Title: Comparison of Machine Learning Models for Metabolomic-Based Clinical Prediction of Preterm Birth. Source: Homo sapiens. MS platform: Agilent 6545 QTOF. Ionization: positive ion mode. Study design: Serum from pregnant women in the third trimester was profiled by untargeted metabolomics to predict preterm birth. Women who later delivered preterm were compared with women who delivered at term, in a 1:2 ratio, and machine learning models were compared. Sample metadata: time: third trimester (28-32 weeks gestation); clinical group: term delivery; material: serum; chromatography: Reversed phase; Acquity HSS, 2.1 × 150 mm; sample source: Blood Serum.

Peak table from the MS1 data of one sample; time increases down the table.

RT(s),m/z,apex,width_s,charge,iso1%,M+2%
235,521.295,1.3e3,10,1,26,-
235,360.187,7.7e2,10,-,-,-
235,263.174,7.3e2,4,-,-,-
236,122.096,3.1e3,10,-,-,-
236,191.030,1.9e3,4,-,-,-
236,147.041,1.6e3,3,-,-,-
236,101.059,7.4e2,7,-,-,-
236,125.059,4.3e3,4,1,9,-
236,194.117,3.2e3,4,1,19,-
236,445.230,1.9e3,5,-,-,-
236,213.073,1.7e3,4,-,-,-
236,344.226,2.5e3,3,1,19,-
236,478.250,1.8e3,8,1,30,-
236,327.200,9.6e2,3,-,-,-
236,386.153,7.4e2,4,-,-,-
237,404.214,5.4e3,8,1,20,-
237,239.125,2.2e3,2,-,-,-
237,125.541,1.5e3,6,-,-,-
237,160.133,1.3e3,3,-,-,-
237,488.270,9.0e2,3,1,35,-
237,142.122,8.1e2,3,-,-,-
237,444.245,8.1e2,24,-,-,-
237,183.079,7.6e2,3,-,-,-
237,176.068,3.8e3,3,1,8,-
237,255.170,2.7e3,3,1,17,-
237,303.132,1.3e3,4,-,-,-
237,105.033,1.1e3,4,-,-,-
237,413.214,9.3e2,4,-,-,-
237,345.176,9.1e2,3,-,-,-
237,256.119,8.7e2,12,-,-,-
237,124.075,8.5e2,4,-,-,-
237,192.063,2.8e3,4,-,-,-
237,211.057,2.2e3,5,-,-,-
237,101.020,1.5e3,3,-,-,-
238,163.039,1.7e3,3,-,-,-
238,269.185,9.3e2,3,-,-,-
238,170.081,9.1e2,3,-,-,-
238,263.073,1.6e3,3,-,-,-
238,471.256,8.3e2,14,-,-,-
238,499.251,1.6e3,4,1,23,-
238,548.292,7.7e2,9,-,-,-
238,280.123,7.2e2,10,-,-,-
238,409.202,7.1e2,8,-,-,-
239,183.101,5.3e3,7,1,11,-
239,239.134,1.4e3,2,-,-,-
239,686.370,9.1e2,10,1,39,-
239,631.329,8.5e2,13,-,-,-
239,183.062,5.4e3,4,1,10,-
239,144.081,4.6e3,3,1,15,-
239,654.346,2.3e3,6,-,-,-
239,543.278,2.2e3,7,1,26,-
239,218.138,8.5e2,7,-,-,-
239,915.501,7.5e2,5,-,-,-
239,764.429,3.0e3,6,-,-,-
239,289.151,1.5e3,22,-,-,-
239,360.192,9.3e2,6,-,-,-
239,570.323,7.5e2,11,-,-,-
239,269.137,7.2e2,7,-,-,-
240,388.219,4.0e3,3,-,-,-
240,386.203,2.6e3,13,-,-,-
240,151.073,1.9e3,4,-,-,-
240,158.048,1.9e3,4,2,17,-
240,427.230,1.1e3,7,-,-,-
240,189.013,1.6e3,3,-,-,-
240,137.534,1.4e3,3,-,-,-
240,215.023,7.8e2,9,-,-,-
240,559.308,3.8e3,16,1,27,-
240,335.157,1.4e3,3,1,23,-
240,263.051,1.1e3,3,-,-,-
240,204.159,1.1e3,7,-,-,-
241,363.161,3.3e3,3,1,15,-
241,542.300,2.6e3,20,-,-,-
241,305.147,1.9e3,3,1,21,-
241,192.100,1.3e3,12,-,-,-
241,603.333,1.0e3,9,-,-,-
241,290.157,9.1e2,6,-,-,-
241,557.293,1.3e3,34,-,-,-
241,223.153,1.2e3,4,-,-,-
241,307.106,7.4e2,4,-,-,-
241,210.043,7.1e2,9,-,-,-
241,728.382,3.2e3,5,1,32,-
241,208.094,1.7e3,4,-,-,-
241,158.117,1.1e3,8,-,-,-
241,198.110,9.7e2,7,-,-,-
242,700.387,4.9e3,16,1,32,8
242,307.161,1.4e3,4,-,-,-
242,504.266,7.8e2,18,-,-,-
242,281.134,7.4e2,8,-,-,-
242,667.377,2.4e3,7,-,-,-
242,317.154,1.1e3,4,-,-,-
242,128.070,7.2e2,4,-,-,-
242,196.058,2.6e3,3,-,-,-
242,612.334,1.5e3,20,-,-,-
243,265.152,1.0e3,4,-,-,-
243,293.146,8.2e2,3,-,-,-
243,536.269,7.8e2,3,-,-,-
243,594.324,3.3e3,14,-,-,-
243,183.033,8.4e2,4,-,-,-
243,189.050,1.8e3,3,-,-,-
243,463.290,1.5e3,3,1,26,-
243,174.112,7.5e2,4,-,-,-
244,524.282,3.3e3,6,1,28,-
244,616.368,1.8e3,12,1,37,-
244,185.078,5.5e3,4,1,8,-
244,165.048,2.4e3,4,-,-,-
244,293.185,1.2e3,3,-,-,-
244,519.315,7.1e2,17,-,-,-
245,100.075,2.4e3,10,-,-,-
245,169.084,9.3e2,8,-,-,-
245,211.057,2.0e3,4,-,-,-
245,753.447,1.0e3,3,1,37,-
245,414.199,8.8e2,5,-,-,-
246,115.041,1.4e3,5,-,-,-
246,128.107,9.3e2,3,-,-,-
246,335.658,8.6e2,5,-,-,-
246,209.078,4.7e3,5,1,12,-
246,275.079,1.6e3,5,-,-,-
246,168.071,1.4e3,7,-,-,-
246,314.216,7.4e2,4,-,-,-
246,138.054,1.6e3,3,-,-,-
246,160.036,1.2e3,4,-,-,-
247,640.360,3.2e3,15,1,21,-
247,316.685,8.3e2,4,-,-,-
247,211.143,1.4e3,4,-,-,-
247,595.327,1.1e3,15,-,-,-
247,398.203,9.7e2,11,-,-,-
247,205.045,7.3e2,3,-,-,-
247,441.245,2.7e3,6,-,-,-
247,255.083,1.5e3,6,-,-,-
247,61.007,1.1e3,34,-,-,-
247,632.362,1.0e3,5,1,37,-
247,308.688,9.9e2,11,-,-,-
248,243.083,1.4e3,3,-,-,-
248,432.209,9.9e2,5,1,38,-
248,472.241,9.2e2,7,-,-,-
248,177.050,8.6e2,4,-,-,-
248,264.124,7.5e2,4,-,-,-
248,655.349,7.0e2,10,-,-,-
248,307.161,1.4e3,7,-,-,-
248,203.138,3.3e3,3,1,12,-
248,251.124,2.0e3,3,-,-,-
248,202.083,1.2e3,4,-,-,-
248,188.066,9.1e2,3,-,-,-
248,261.128,9.0e2,5,-,-,-
249,186.068,2.6e3,3,-,-,-
249,95.049,1.5e3,4,-,-,-
249,254.136,1.4e3,4,-,-,-
249,153.090,1.1e3,5,-,-,-
249,163.073,5.0e3,3,1,9,-
249,141.091,1.9e3,3,-,-,-
249,177.099,7.7e2,3,-,-,-
249,371.226,7.3e2,3,-,-,-
249,201.109,2.0e3,3,-,-,-
249,601.318,1.3e3,10,-,-,-
249,183.033,7.3e2,4,-,-,-
250,245.185,5.6e3,3,1,14,-
250,205.084,2.0e3,4,-,-,-
250,753.450,3.5e3,2,1,36,9
250,202.596,1.1e3,3,-,-,-
250,221.128,1.1e3,3,-,-,-
250,123.091,8.5e2,50,-,-,-
250,257.098,2.3e3,7,-,-,-
250,305.146,1.4e3,3,-,-,-
250,309.081,8.5e2,3,-,-,-
250,172.549,7.2e2,3,-,-,-
250,322.211,7.2e2,7,-,-,-
251,213.073,2.0e3,4,-,-,-
251,149.023,1.9e3,4,-,-,-
251,446.225,1.6e3,6,1,23,-
251,152.036,1.6e3,4,-,-,-
251,160.133,4.1e3,3,1,9,-
251,223.060,1.9e3,3,-,-,-
251,114.128,1.6e3,3,-,-,-
251,207.099,1.5e3,6,-,-,-
251,224.028,1.4e3,4,-,-,-
251,155.012,9.5e2,3,-,-,-
252,180.065,4.6e3,3,1,11,-
252,333.150,3.7e3,4,1,17,-
252,202.047,2.6e3,3,1,12,-
252,372.497,1.6e3,3,3,57,-
252,509.272,1.4e3,18,1,33,-
252,140.012,1.3e3,3,-,-,-
252,218.063,1.0e3,3,-,-,-
252,839.450,1.9e3,12,1,45,-
252,550.259,1.5e3,4,2,50,-
252,742.397,9.7e2,19,1,38,-
252,291.167,2.6e3,6,1,15,-
252,227.150,1.7e3,3,-,-,-
252,345.177,7.5e2,4,-,-,-
253,294.085,9.6e2,6,-,-,-
253,497.271,2.6e3,22,1,28,-
253,197.115,1.8e3,5,-,-,-
253,778.444,1.6e3,12,-,-,-
253,364.221,1.6e3,15,2,44,-
253,193.143,2.7e3,6,-,-,-
253,407.187,1.9e3,3,1,20,-
254,811.455,5.6e3,12,1,38,9
254,269.135,2.8e3,3,-,-,-
254,287.144,2.0e3,5,-,-,-
254,235.094,1.7e3,9,-,-,-
254,671.379,1.4e3,15,-,-,-
254,610.319,1.2e3,7,-,-,-
254,123.080,9.7e2,7,-,-,-
254,222.148,8.8e2,4,-,-,-
254,538.299,8.0e2,12,-,-,-
254,403.197,1.1e3,4,-,-,-
254,659.360,9.9e2,4,1,50,-
254,116.550,9.2e2,6,-,-,-
254,614.780,4.0e3,3,2,59,-
254,362.240,1.9e3,3,1,20,-
254,311.885,1.6e3,4,2,31,-
254,622.762,1.4e3,3,2,65,-
254,312.137,1.3e3,3,-,-,-
254,513.302,1.2e3,3,-,-,-
254,116.106,1.1e3,4,-,-,-
254,252.121,9.5e2,3,-,-,-
255,415.511,3.5e3,3,3,59,-
255,714.401,1.1e3,15,-,-,-
255,625.770,9.9e2,3,2,71,-
255,380.252,8.0e2,3,-,-,-
255,670.376,4.7e3,13,-,-,-
255,751.428,3.7e3,12,-,-,-
255,361.152,2.4e3,4,1,16,-
255,353.490,2.3e3,3,3,48,-
255,402.862,1.8e3,3,-,-,-
255,521.748,1.7e3,3,2,45,-
255,723.403,1.7e3,13,1,40,-
255,278.098,1.3e3,6,-,-,-
255,797.439,1.1e3,12,1,48,-
255,853.465,8.4e2,15,-,-,-
255,571.308,7.9e2,18,-,-,-
255,635.350,2.7e3,7,1,46,-
255,950.518,1.8e3,12,1,48,22
255,253.140,7.3e2,4,-,-,-
256,686.806,2.5e3,3,2,83,-
256,463.529,2.2e3,4,3,60,-
256,450.880,2.1e3,3,3,61,-
256,348.149,1.3e3,3,-,-,-
256,908.507,8.4e2,14,1,51,-
256,765.417,2.8e3,12,-,-,-
256,668.361,1.6e3,13,1,40,-
256,434.518,1.5e3,3,3,74,-
256,347.898,1.5e3,4,2,35,-
256,233.125,8.3e2,3,-,-,-
256,694.789,8.2e2,3,2,63,-
256,752.432,7.6e2,14,-,-,-
256,175.073,1.5e3,4,-,-,-
256,643.290,1.4e3,4,2,71,-
256,555.312,1.1e3,20,-,-,-
256,326.141,1.0e3,3,-,-,-
256,615.334,9.2e2,13,-,-,-
256,421.869,8.7e2,3,3,71,-
256,326.391,7.9e2,3,-,-,-
257,223.144,5.2e3,4,1,12,-
257,705.392,2.7e3,13,1,36,-
257,152.070,2.1e3,4,-,-,-
257,889.513,1.2e3,11,-,-,-
257,727.435,1.1e3,11,-,-,-
257,267.178,8.7e2,8,-,-,-
257,153.068,8.4e2,4,-,-,-
257,208.094,3.1e3,3,-,-,-
257,319.168,1.3e3,5,-,-,-
257,207.062,9.3e2,11,-,-,-
257,766.418,9.1e2,13,-,-,-
257,239.088,3.4e3,18,-,-,-
257,177.052,2.9e3,4,-,-,-
257,267.120,2.8e3,8,-,-,-
257,162.128,7.1e2,5,-,-,-
258,273.130,3.2e3,3,1,14,-
258,169.086,1.5e3,5,-,-,-
258,194.115,1.4e3,5,-,-,-
258,372.219,1.0e3,9,-,-,-
258,215.022,9.6e2,7,-,-,-
258,210.043,8.3e2,8,-,-,-
258,402.198,8.1e2,19,-,-,-
258,293.146,7.0e2,3,-,-,-
258,254.174,1.2e3,3,-,-,-
258,358.242,9.5e2,4,-,-,-
258,513.267,8.6e2,12,-,-,-
259,737.419,4.5e3,19,1,32,-
259,552.313,2.5e3,6,-,-,-
259,712.387,1.4e3,9,-,-,-
259,574.357,1.2e3,5,-,-,-
259,781.444,4.0e3,14,1,36,-
259,202.180,1.8e3,4,-,-,-
259,876.488,1.7e3,20,1,53,-
259,418.229,1.1e3,16,1,27,-
259,170.096,9.1e2,4,-,-,-
259,432.279,2.3e3,3,-,-,-
259,134.060,1.4e3,3,-,-,-
259,158.117,9.5e2,3,-,-,-
260,254.135,2.6e3,3,-,-,-
260,922.524,4.4e3,7,1,43,12
260,209.114,2.5e3,4,-,-,-
260,419.755,1.8e3,12,2,47,-
260,430.746,1.0e3,11,-,-,-
260,456.251,8.6e2,5,1,35,-
260,879.500,4.5e3,11,1,24,-
260,257.135,3.6e3,5,-,-,-
260,386.203,2.3e3,4,1,20,-
260,441.738,7.6e2,12,-,-,-
261,501.871,4.1e3,4,3,87,-
261,744.320,4.0e3,3,2,78,-
261,214.105,2.9e3,3,-,-,-
261,376.655,2.7e3,3,2,34,-
261,376.906,2.1e3,3,-,-,-
261,752.302,1.5e3,3,2,63,-
261,489.222,3.8e3,4,3,70,-
261,862.495,3.0e3,11,1,23,-
261,179.067,1.7e3,5,-,-,-
261,779.432,1.2e3,29,-,-,-
261,755.310,1.1e3,3,2,75,-
261,834.471,1.0e3,18,1,51,-
262,154.086,5.6e3,3,1,8,-
262,620.339,1.2e3,18,1,43,-
262,247.141,1.1e3,4,-,-,-
262,825.469,9.4e2,17,1,44,-
262,114.091,2.1e3,5,-,-,-
262,189.050,8.5e2,4,-,-,-
262,242.111,7.1e2,4,-,-,-
262,400.219,2.2e3,14,1,28,-
262,583.309,1.1e3,7,-,-,-
262,333.150,8.7e2,4,-,-,-
263,816.460,1.5e3,13,-,-,-
263,248.125,1.4e3,3,-,-,-
263,303.140,5.2e3,7,-,-,-
263,120.055,2.2e3,3,-,-,-
263,823.455,9.8e2,17,-,-,-
263,987.561,9.9e2,30,-,-,-
263,238.106,9.1e2,9,-,-,-
263,721.388,7.5e2,7,-,-,-
263,682.378,7.1e2,33,-,-,-
264,451.213,1.3e3,3,-,-,-
264,427.753,9.3e2,10,-,-,-
264,235.070,2.0e3,3,-,-,-
264,377.176,2.0e3,4,-,-,-
264,173.107,1.9e3,4,-,-,-
264,136.075,1.0e3,7,-,-,-
264,161.057,9.8e2,3,-,-,-
264,293.083,8.3e2,4,-,-,-
265,284.146,2.9e3,3,1,16,-
265,223.093,3.7e3,7,-,-,-
265,225.073,1.6e3,9,-,-,-
265,172.133,9.7e2,3,-,-,-
265,609.789,8.4e2,3,2,60,-
265,739.329,7.8e2,3,2,58,-
265,991.570,7.6e2,15,-,-,-
266,255.120,2.3e3,7,1,17,-
266,303.166,1.6e3,13,-,-,-
266,380.252,1.0e3,4,-,-,-
266,497.773,8.9e2,12,-,-,-
266,875.504,2.3e3,17,-,-,-
266,663.381,1.4e3,10,-,-,-
266,486.280,1.2e3,14,2,64,-
266,893.515,1.1e3,36,-,-,-
266,666.380,9.4e2,24,-,-,-
266,649.367,7.0e2,14,-,-,-
267,749.381,3.5e3,3,1,35,-
267,746.419,1.8e3,9,1,52,24
267,516.758,8.2e2,4,2,77,-
267,263.115,7.6e2,3,-,-,-
267,936.535,7.0e2,18,-,-,-
267,171.100,1.7e3,5,-,-,-
267,258.131,2.0e3,10,-,-,-
267,475.289,1.8e3,13,2,64,-
267,253.153,1.6e3,3,-,-,-
268,892.512,2.4e3,16,-,-,-
268,506.276,1.3e3,14,-,-,-
268,989.566,5.5e3,13,1,49,-
268,209.115,2.1e3,4,-,-,-
268,476.302,1.9e3,3,-,-,-
268,433.279,8.9e2,5,-,-,-
268,874.502,4.8e3,14,-,-,-
268,285.129,1.6e3,8,-,-,-
268,217.106,9.8e2,6,-,-,-
268,494.274,9.2e2,12,2,58,-
268,153.090,7.9e2,10,-,-,-
269,257.099,4.9e3,5,1,10,-
269,254.174,1.3e3,4,-,-,-
269,208.094,1.1e3,5,-,-,-
269,483.285,1.1e3,10,2,51,-
269,505.272,7.3e2,19,-,-,-
269,223.153,3.2e3,3,-,-,-
269,331.171,1.2e3,5,-,-,-
269,402.267,8.9e2,4,-,-,-
269,126.091,7.5e2,5,-,-,-
269,848.487,2.6e3,24,1,43,-
269,927.527,8.7e2,11,-,-,-
270,185.128,3.8e3,3,1,11,-
270,241.104,3.4e3,7,1,12,-
270,131.054,7.9e2,3,-,-,-
270,344.193,1.9e3,4,1,23,-
270,254.136,1.5e3,3,-,-,-
271,175.078,1.6e3,5,-,-,-
271,194.115,1.5e3,4,-,-,-
271,890.502,8.7e2,33,-,-,-
271,562.312,9.8e2,11,-,-,-
271,174.127,3.6e3,8,1,12,-
271,553.308,1.2e3,19,2,49,-
271,694.380,8.2e2,11,-,-,-
